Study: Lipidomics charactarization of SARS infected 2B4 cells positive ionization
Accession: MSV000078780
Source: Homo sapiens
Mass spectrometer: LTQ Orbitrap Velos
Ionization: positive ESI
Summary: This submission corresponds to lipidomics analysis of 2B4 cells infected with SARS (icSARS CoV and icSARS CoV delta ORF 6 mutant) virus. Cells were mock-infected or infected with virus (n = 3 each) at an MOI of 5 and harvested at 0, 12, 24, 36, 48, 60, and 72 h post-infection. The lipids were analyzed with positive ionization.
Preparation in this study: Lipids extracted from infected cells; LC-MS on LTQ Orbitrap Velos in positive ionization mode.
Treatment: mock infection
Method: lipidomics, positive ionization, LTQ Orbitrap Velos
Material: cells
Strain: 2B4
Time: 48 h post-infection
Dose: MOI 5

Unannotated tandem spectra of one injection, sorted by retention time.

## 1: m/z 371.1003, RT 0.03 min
91.0574 14
111.0445 1
129.0556 1
149.0446 4
167.0548 1
266.9982 6
268.9782 9
281.0512 3
285.0091 100
299.0613 5
339.0373 3
342.7777 1
355.0693 42

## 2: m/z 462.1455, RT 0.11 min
92.1185 27
102.0811 33
133.9790 35
141.1637 27
216.9889 28
236.8889 30
280.2118 30
341.0163 40
359.0264 100
364.0335 35
370.8999 30
393.0846 30
402.9636 57

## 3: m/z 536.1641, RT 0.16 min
91.0573 2
104.1070 2
149.0447 44
167.0552 15
184.0731 28
221.0842 9
223.0632 8
225.0427 3
239.0946 6
281.0507 60
283.0298 2
299.0612 100
326.9650 3
341.0172 8
344.9759 23
355.0707 2
359.0280 15
415.0358 35

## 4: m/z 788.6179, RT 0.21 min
184.1575 28
185.1420 7
309.2609 4
339.2390 9
503.1340 8
505.3792 7
577.6412 10
603.5930 100
604.6325 8
605.4861 5
635.6798 5
641.5273 5
647.7619 5
651.8559 18
653.1161 12
675.2004 8
688.4976 5
690.6100 19
691.6404 12
699.6140 5
725.0943 5
728.7069 6
729.6277 14
735.3572 8
742.3973 4
743.8387 5
744.5215 9
746.8586 9
753.1134 8
753.7231 6
762.5396 11
763.2383 7
770.4135 28
771.3510 30
772.3715 8
775.5622 10

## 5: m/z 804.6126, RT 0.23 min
184.0868 68
241.2697 6
328.2650 8
334.0165 7
351.2845 8
400.1461 6
422.2513 7
441.3712 9
490.1980 7
522.4884 7
587.3911 13
601.5993 11
605.6227 84
619.5780 47
621.4875 8
622.5369 6
641.6156 8
649.6016 15
650.6035 11
657.7211 6
691.0823 6
696.0862 7
699.3911 7
700.2542 7
719.7891 13
730.3448 13
744.5862 11
745.6849 30
760.7039 12
761.3488 14
769.3798 33
774.4225 9
785.4754 21
786.5973 100
787.5391 57
788.5263 8

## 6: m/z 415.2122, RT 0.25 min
91.0318 4
97.0652 1
109.0175 1
117.0068 2
119.0466 100
126.9648 6
132.9886 5
145.0295 1
151.0118 2
217.1261 2
227.1461 1
247.0444 3
251.0860 1
259.0356 2
277.0634 8
279.0890 4
295.0771 27
301.0262 1
327.0484 1
355.0782 2
371.1891 1
397.2577 10
398.1923 1

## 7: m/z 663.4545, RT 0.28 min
321.1407 9
325.2612 6
404.3340 7
461.4029 6
474.2532 8
509.3465 6
527.1624 11
545.4290 14
549.4088 8
551.4520 22
565.1199 10
575.2352 10
577.4758 8
583.3616 6
587.3340 7
597.5043 8
603.4957 8
605.0886 12
607.4412 100
608.2439 6
610.3876 8
619.1826 31
622.0132 11
625.3593 7
627.0077 9
628.1258 15
628.8599 7
634.4753 6
635.4421 14
641.1231 18
644.5212 18
645.3325 44
646.2757 51
647.3549 7
654.2708 20
654.9250 13

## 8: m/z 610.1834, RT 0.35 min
91.0573 4
149.0446 12
167.0552 4
221.0842 25
225.0423 3
239.0944 14
266.9998 1
268.9779 3
281.0507 11
285.0091 36
299.0612 21
339.0372 1
344.9763 6
355.0695 100
359.0278 1
373.0773 2
400.9843 8
415.0366 8
418.9948 8
489.0544 1

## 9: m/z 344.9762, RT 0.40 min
175.1258 2
185.0591 3
199.0852 5
203.0775 2
213.0785 7
217.0864 4
226.1683 2
227.1129 3
231.1234 3
233.1065 3
240.2070 2
242.1905 3
243.1470 2
245.1765 4
247.1146 2
256.1494 2
263.2293 3
271.2446 2
273.1212 2
283.1503 4
284.1364 2
285.0883 4
298.2154 2
299.1360 6
300.1680 2
301.1305 4
303.1816 2
309.1251 6
313.2077 2
315.0352 3
317.1835 4
326.1599 21
327.1437 100
328.1770 10
329.1152 7
336.0934 2

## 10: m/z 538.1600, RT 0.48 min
281.0663 7
282.0048 5
283.0149 9
397.4122 3
421.2768 3
423.2997 3
437.2332 4
440.9935 3
464.1980 4
475.2677 4
476.2774 4
477.1897 6
478.1799 3
484.2889 4
491.2874 3
492.2245 4
493.1696 8
494.2109 12
501.2690 6
502.2649 11
503.2216 12
504.1642 4
505.1024 31
506.3043 3
510.3267 4
511.9410 4
515.2109 3
516.0305 3
519.3145 46
520.2791 88
521.1680 100
522.1264 3
526.4940 26
528.5740 17
529.2414 15
529.9973 8

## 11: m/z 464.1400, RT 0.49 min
135.0816 30
188.0679 25
206.0920 21
249.1173 20
259.1310 21
285.8757 24
338.1555 28
380.3669 25
386.0184 22
402.2616 28
404.9360 35
429.1082 22
445.2481 43
446.2596 100

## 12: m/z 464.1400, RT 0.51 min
349.2765 3
351.2208 2
359.4095 2
364.2231 3
366.2328 3
374.2412 3
376.1796 2
379.1993 2
384.2429 2
389.3206 2
392.2430 3
401.2263 4
402.1807 5
404.2837 6
405.2872 2
406.3319 3
407.3699 5
418.2691 6
419.2985 3
420.1993 12
421.2810 3
422.1539 3
427.2184 2
428.2562 11
429.2336 24
436.2177 6
442.2551 6
445.3150 21
446.2480 100
447.1960 37
449.1584 3
452.8560 11
454.0479 4
455.0650 27
455.9444 8
458.4456 8

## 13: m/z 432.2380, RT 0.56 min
98.9841 35
107.0842 2
119.0850 2
129.1026 3
133.0855 27
136.0754 3
149.0442 3
167.0491 2
173.0932 2
177.1124 6
198.0840 2
208.9533 3
209.9591 2
210.9508 4
229.7482 2
254.7153 2
297.7565 2
311.2931 2
312.2977 8
343.0177 3
344.0134 6
361.0229 4
362.0258 9
372.1805 2
386.2994 2
396.0706 5
396.2121 3
396.2934 2
413.2189 3
414.0791 100
414.2295 8
414.2611 7
425.9504 2
432.2401 36

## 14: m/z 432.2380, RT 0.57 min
208.9501 1
311.2656 2
312.3063 1
319.0844 2
319.9449 2
320.9014 13
321.8851 2
322.9178 9
324.8719 1
342.0706 3
343.1696 3
344.0603 5
355.1852 1
360.9548 2
369.2782 1
370.1795 2
371.1845 2
372.1714 2
374.1727 1
379.2284 1
383.3144 1
385.2386 1
386.2333 5
387.3469 2
388.1919 6
396.2984 5
397.2298 6
401.2091 2
404.3423 2
413.3755 8
414.1775 56
415.2340 100
416.0056 4
422.9148 6
423.6650 3
424.3730 1

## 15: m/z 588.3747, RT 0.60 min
227.0919 5
381.2136 10
383.3269 19
399.2375 36
401.1345 3
425.3916 7
439.3999 4
441.3533 9
442.3624 5
488.3096 4
493.3364 4
517.4247 4
525.4500 3
527.3777 3
528.3998 9
534.2778 3
535.3438 19
539.4851 3
540.4996 3
544.3882 18
545.2559 4
552.3383 8
553.3690 100
558.1016 5
561.4385 3
566.1124 4
567.1740 4
569.3959 4
570.3749 81
571.3602 71
572.1166 3
575.3582 5
576.4395 11
579.5332 57
580.5589 4
588.3755 13

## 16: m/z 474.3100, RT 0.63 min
119.0764 3
281.1956 3
295.0702 4
327.2214 3
328.2094 1
350.1036 2
351.2451 1
360.2136 1
362.1605 2
397.2675 6
399.2392 1
402.1974 1
403.2565 2
407.0126 1
412.1570 2
414.2051 7
415.1997 100
416.2349 3
417.2501 1
426.7960 1
428.1151 1
429.2889 2
430.1919 10
431.3285 2
432.1362 2
438.4026 6
439.2416 6
452.9793 2
456.2676 36
457.2560 26
458.0833 2
458.9370 2
463.0587 14
463.8230 2
465.0055 9
465.8097 8

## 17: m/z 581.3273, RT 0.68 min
327.2072 4
339.3077 6
391.3657 4
393.2196 5
407.1457 5
409.3042 10
435.3747 7
446.2751 5
463.4034 7
483.1896 20
506.3800 4
507.2355 4
509.3578 4
519.3198 5
520.3990 6
521.3998 10
522.5295 5
523.5375 5
525.3013 8
529.5460 4
533.5582 4
535.4470 5
537.3838 10
545.3741 15
546.3364 10
551.1824 6
553.3550 7
559.4081 7
561.1237 4
562.0721 10
563.3793 100
564.2534 31
565.1584 9
570.4645 9
572.1543 15
572.8571 14

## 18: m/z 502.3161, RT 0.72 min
287.2132 3
327.2199 4
355.3330 3
361.2355 74
373.1465 3
381.3230 3
383.1716 3
403.2806 3
404.2809 3
412.0741 3
414.1019 4
415.2448 24
428.2445 4
429.2847 4
440.3089 5
441.3195 7
442.2504 5
443.2475 4
453.4159 3
454.3210 3
456.3021 4
458.3113 14
459.4214 7
460.1865 4
461.2369 3
466.2608 9
467.2903 17
472.4966 3
473.9899 4
475.2887 4
480.3166 5
484.2158 100
485.2924 81
486.1956 6
491.2044 6
496.4526 7

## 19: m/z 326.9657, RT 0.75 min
99.0503 2
133.0418 9
173.1117 2
174.9496 8
177.0397 4
185.2072 1
187.1131 2
199.1739 2
213.2259 2
215.1328 2
217.1858 3
221.0790 3
225.1940 1
227.1227 3
239.1332 3
243.1335 1
249.2647 2
250.9666 100
252.1344 2
253.2547 9
265.0805 3
267.1962 6
268.2202 1
269.1517 2
271.1474 2
279.0929 1
281.1946 3
283.0988 3
284.1320 1
285.0769 3
291.2060 3
296.7671 2
299.2940 2
308.2090 12
309.1777 34
310.1720 6

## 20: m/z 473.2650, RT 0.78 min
151.0265 3
207.1573 4
270.3314 3
279.0721 4
281.2145 3
301.1679 4
323.3023 3
342.3299 4
345.2726 4
347.1691 2
359.2915 2
371.2252 3
386.0276 7
388.2318 4
397.3154 3
401.3078 5
409.2679 2
410.3022 5
413.1183 23
414.1549 6
415.2411 5
417.2241 9
427.3877 4
429.3311 18
431.0459 15
432.1149 4
437.3446 14
438.2822 8
441.7467 3
445.9111 7
451.6501 4
455.2377 100
456.2326 33
457.3707 3
463.9201 31
465.0111 9

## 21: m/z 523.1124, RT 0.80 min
184.0030 3
460.5648 2
479.2787 2
495.4010 1
504.4893 12
505.1304 100
506.0642 6
513.9191 3
514.7955 1

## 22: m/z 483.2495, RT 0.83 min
125.1114 5
143.0840 3
171.0896 8
227.1552 22
228.1231 2
255.1319 3
267.1610 4
280.9286 3
283.1760 2
295.2517 5
313.2844 3
337.2750 2
365.1186 3
385.4191 4
395.3414 2
397.2760 3
399.0461 3
415.2334 100
421.2140 3
422.1546 5
423.2097 13
430.1768 2
434.0760 3
437.4152 4
439.2342 12
441.4716 4
447.2068 11
455.1421 3
456.9549 2
461.2478 4
463.4576 4
465.1356 72
466.2614 26
468.6729 5
474.0447 12
475.0133 9

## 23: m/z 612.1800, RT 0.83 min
91.0579 6
121.9909 4
133.0851 5
136.8452 3
149.0447 17
167.0543 6
200.0936 7
221.0843 23
222.0837 7
223.0811 8
239.0951 18
241.0914 6
270.9700 4
281.0497 7
283.0468 7
285.0089 29
286.0086 9
287.0062 27
299.0605 15
300.0604 8
301.0600 11
304.9445 5
345.9668 4
355.0690 63
356.0700 33
357.0667 100
400.9889 5
402.9813 9
417.0296 8
420.9911 11
453.4673 4
540.0994 4

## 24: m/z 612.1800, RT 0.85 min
221.0454 5
223.0954 4
267.0557 3
269.0022 3
281.1054 6
283.1479 5
309.2791 2
339.7339 3
355.0437 57
356.0425 36
357.0583 100
358.3550 2
370.9285 4
373.0777 7
414.6530 3
426.1070 2
427.3789 3
491.2576 4
494.0704 3
504.1815 3
552.6041 5
566.2913 3
568.3552 7
576.3846 2
577.3691 3
579.2369 11
582.0621 3
585.3066 3
592.6219 4
593.4476 6
594.2521 19
595.2047 33
596.2482 2
599.8876 3
600.8847 49
603.3280 5

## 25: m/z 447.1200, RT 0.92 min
149.0218 2
289.1069 4
304.1329 1
339.7401 1
341.2089 1
342.1411 2
343.0715 6
348.7946 1
352.3059 1
365.2297 1
372.2308 1
375.3027 2
385.1212 1
387.3186 2
391.2195 1
393.2977 1
402.3418 1
403.2808 5
411.1661 5
412.0564 2
415.2183 2
416.3220 5
419.1424 2
426.0813 1
429.2005 22
430.2403 14
431.1049 100
432.1910 2
433.1284 1
438.3467 5

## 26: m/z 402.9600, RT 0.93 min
91.9182 3
112.8529 3
141.1558 3
211.9505 3
283.2629 73
284.2671 11
298.2650 3
315.9456 3
325.0302 3
344.9763 11
345.9779 11
346.9812 3
385.0828 5
386.9297 27
402.9556 100

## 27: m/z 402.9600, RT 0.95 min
185.1190 3
201.1110 7
247.2279 4
256.1859 5
265.1421 5
271.0708 4
273.2415 4
283.2772 54
284.2961 16
320.8246 5
324.9755 9
326.0228 4
329.2596 10
331.2653 8
341.2000 5
343.0967 8
344.1587 4
347.2238 4
354.7957 5
356.3765 5
357.2535 6
358.1371 6
359.1659 12
366.4084 3
367.2984 9
368.1581 4
371.3599 4
373.2924 4
374.2555 3
375.2166 5
384.1818 33
385.1966 100
386.1337 33
387.0462 6
388.0952 22
394.1518 5

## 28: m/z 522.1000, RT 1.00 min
175.1631 3
184.0887 29
265.1145 4
280.0831 3
294.3009 4
337.2217 4
341.1526 5
364.2793 4
378.1851 4
417.3462 3
424.9759 3
441.3753 3
442.4111 3
448.2056 7
457.3807 4
461.2994 10
463.1157 4
463.8099 5
476.3896 4
478.0907 23
485.3548 5
486.3829 8
487.4007 8
489.8870 4
494.1934 6
499.1915 6
500.2134 6
503.3253 43
504.2916 100
505.1313 78
505.7388 7
506.4128 4
511.4562 11
512.2595 5
513.2800 21
513.8842 13

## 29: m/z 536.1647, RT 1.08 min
91.0575 2
149.0448 40
167.0552 16
221.0845 9
223.0635 8
225.0432 3
239.0947 5
281.0508 59
283.0280 2
299.0614 100
326.9644 3
341.0170 7
344.9760 24
355.0703 2
359.0283 14
399.0031 1
415.0358 33
503.1094 1
520.9177 7

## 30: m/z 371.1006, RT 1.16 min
91.0573 15
106.0856 2
111.0439 4
124.0379 1
129.0551 3
132.9911 1
133.0859 4
149.0443 3
167.0548 2
190.8154 1
207.8155 2
252.9413 2
266.9976 5
268.2636 9
268.9778 10
281.0551 2
285.0090 100
299.0616 4
301.0617 2
325.3304 1
328.0798 3
329.0819 2
336.1004 1
339.0405 2
355.0694 41

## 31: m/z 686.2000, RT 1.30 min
207.0949 4
221.0791 3
268.9628 4
295.2256 4
309.2684 4
341.0159 10
342.0710 6
343.0938 10
353.3625 4
355.1682 8
356.1395 6
357.1352 17
364.2812 4
371.0274 5
429.0676 46
430.1546 30
431.0850 100
447.4506 7
501.4380 4
530.3841 3
550.6927 3
566.2538 3
586.2952 5
588.3401 3
608.6840 3
630.7875 5
642.3686 7
645.4050 6
651.4865 8
653.2326 3
660.2555 12
668.2402 22
669.3195 28
672.0913 5
674.2190 51
674.9230 26

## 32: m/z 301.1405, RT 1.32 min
109.0925 3
114.1003 3
117.0522 3
145.0900 6
172.0402 3
175.0676 5
181.1186 3
183.1267 4
185.2357 3
189.1343 5
191.1293 3
201.1875 4
209.0622 6
211.1254 5
217.1900 3
221.0460 4
224.9332 5
227.2087 49
228.1169 4
231.1100 3
237.0671 4
239.2508 5
241.2458 16
242.8631 4
245.2928 10
255.2003 26
256.2648 4
257.1187 9
258.1832 5
259.1343 16
265.2863 7
273.2093 13
274.0854 4
283.1494 100
284.1793 40
292.0600 8

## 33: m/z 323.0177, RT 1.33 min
98.9841 1
213.0645 1
214.0732 2
251.0337 3
295.0232 4
304.0234 11
305.0270 4
323.0182 100

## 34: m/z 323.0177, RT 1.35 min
123.9928 2
137.0964 2
141.1398 4
153.1539 3
160.0556 3
176.0521 4
187.0051 3
201.1369 2
209.1348 3
210.0011 3
211.0730 3
213.2008 3
214.2190 2
224.2836 2
225.1084 4
228.8860 3
241.0725 4
243.1505 2
245.2735 5
251.0339 2
255.2698 2
263.1463 7
267.1677 5
277.3376 6
279.2774 5
280.2047 4
280.9977 5
285.1062 3
287.1474 12
288.1268 10
293.0770 3
295.2034 6
304.1916 11
305.1657 100
306.1089 22
314.1714 3

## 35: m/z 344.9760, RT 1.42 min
123.0400 1
184.1906 1
203.1113 1
209.0757 1
233.0701 3
241.2728 4
242.2733 2
271.2878 2
283.1948 3
285.0862 1
286.1744 1
287.9761 4
289.1600 1
298.2213 1
299.2674 1
301.1445 4
309.1465 2
313.1954 2
314.9882 4
317.1917 1
326.1444 19
327.1303 100
328.1571 7
328.9671 13
335.6674 3

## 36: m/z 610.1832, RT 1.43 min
91.0572 4
149.0448 14
167.0548 5
184.0730 9
221.0839 22
225.0425 3
239.0946 14
268.9792 2
281.0507 12
285.0090 34
299.0613 21
339.0367 1
344.9766 6
355.0693 100
373.0823 2
400.9837 8
415.0359 8
418.9945 8

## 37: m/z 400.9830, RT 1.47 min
129.0651 6
183.1909 6
195.0958 2
199.1814 12
200.0981 6
201.1005 100
227.1977 2
255.2465 16
256.2528 3
257.2027 3
271.1562 2
273.2433 2
283.2119 16
284.3376 4
286.1970 4
291.2816 2
299.1945 21
300.1426 37
301.2508 12
311.2711 33
327.0781 3
329.1084 88
337.2858 2
339.1180 4
341.2266 9
357.2791 5
359.8759 2
363.8679 2
365.3844 11
369.1443 2
373.3313 4
382.2382 22
383.2232 74
384.3408 18
385.9805 24
392.6654 12

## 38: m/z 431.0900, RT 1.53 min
119.1214 1
208.9317 5
311.2556 7
312.3231 2
318.9160 23
320.9161 49
341.0509 4
342.0019 3
342.9876 17
360.8899 2
385.2016 2
387.1509 1
412.4334 3
413.1020 100
414.0641 7
414.9701 1
422.0157 1

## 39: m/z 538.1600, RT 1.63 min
91.0572 6
149.0445 77
151.0413 18
164.0979 3
167.0551 26
169.0512 5
184.0731 23
200.9545 3
220.1169 3
221.0845 14
223.0677 6
225.0435 8
231.9841 3
239.0951 6
241.0941 4
281.0504 50
282.0502 21
283.0479 55
299.0612 79
300.0615 36
301.0584 100
329.8074 4
343.0135 7
344.9754 19
345.9750 11
346.9731 52
359.0292 4
360.0294 4
361.0247 15
417.0351 20
460.9486 18
461.9512 6
462.9287 4
480.9405 4
521.9180 36
522.9169 26

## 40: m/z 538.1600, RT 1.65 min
280.9953 9
282.0149 5
282.9949 12
417.1131 1
494.1977 2
503.3107 1
504.3477 2
505.0839 39
519.5266 6
520.3545 20
521.1216 100
521.7356 5
522.8566 1
525.4111 1
529.2316 1
